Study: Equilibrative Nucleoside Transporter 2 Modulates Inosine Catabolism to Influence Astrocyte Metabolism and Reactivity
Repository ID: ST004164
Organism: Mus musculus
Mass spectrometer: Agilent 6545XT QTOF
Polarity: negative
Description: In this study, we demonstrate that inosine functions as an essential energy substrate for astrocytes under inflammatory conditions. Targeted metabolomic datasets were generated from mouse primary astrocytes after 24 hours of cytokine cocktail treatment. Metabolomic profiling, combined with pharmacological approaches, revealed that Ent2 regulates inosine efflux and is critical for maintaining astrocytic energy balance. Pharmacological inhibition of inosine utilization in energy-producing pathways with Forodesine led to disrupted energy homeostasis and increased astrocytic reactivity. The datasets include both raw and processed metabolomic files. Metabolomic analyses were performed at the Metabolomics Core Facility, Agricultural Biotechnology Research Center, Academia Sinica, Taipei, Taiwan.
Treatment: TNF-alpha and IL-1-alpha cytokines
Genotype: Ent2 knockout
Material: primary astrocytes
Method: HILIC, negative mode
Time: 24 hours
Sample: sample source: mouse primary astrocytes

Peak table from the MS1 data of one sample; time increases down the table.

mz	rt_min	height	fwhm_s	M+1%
344.0	12.19	2.4e2	4	-
489.1	12.20	3.7e2	3	-
623.1	12.20	2.8e2	3	-
483.1	12.20	2.6e2	7	-
272.1	12.22	3.0e2	9	-
462.6	12.27	3.8e2	5	-
233.0	12.28	2.8e2	8	-
469.4	12.37	2.8e2	3	-
477.4	12.39	3.5e2	6	-
283.3	12.39	3.1e2	5	-
372.1	12.40	2.6e2	2	-
484.4	12.42	3.4e2	6	-
77.0	12.43	3.1e2	3	-
462.6	12.44	3.3e2	6	-
467.1	12.51	3.5e2	12	-
99.0	12.51	3.7e2	11	-
466.8	12.52	3.5e2	5	-
120.0	12.53	3.1e2	7	-
78.0	12.54	3.5e2	11	-
544.4	12.56	3.1e2	6	-
78.9	12.57	3.3e2	7	-
467.3	12.57	2.7e2	4	-
608.1	12.58	3.1e2	6	-
477.4	12.59	2.7e2	2	-
283.3	12.66	3.6e2	5	-
469.1	12.69	2.9e2	3	-
463.1	12.72	3.7e2	5	-
78.0	12.72	2.7e2	4	-
608.1	12.76	3.1e2	7	-
80.9	12.80	3.5e2	53	-
69.0	12.90	2.9e2	3	-
265.1	12.90	2.5e2	3	-
259.6	12.93	2.9e2	3	-
257.9	12.98	2.3e2	4	-
283.3	13.05	3.5e2	16	-
69.0	13.15	3.1e2	4	-
483.4	13.22	3.3e2	3	-
477.7	13.34	3.2e2	10	-
416.1	13.35	3.0e2	11	-
157.0	13.36	2.9e2	3	-
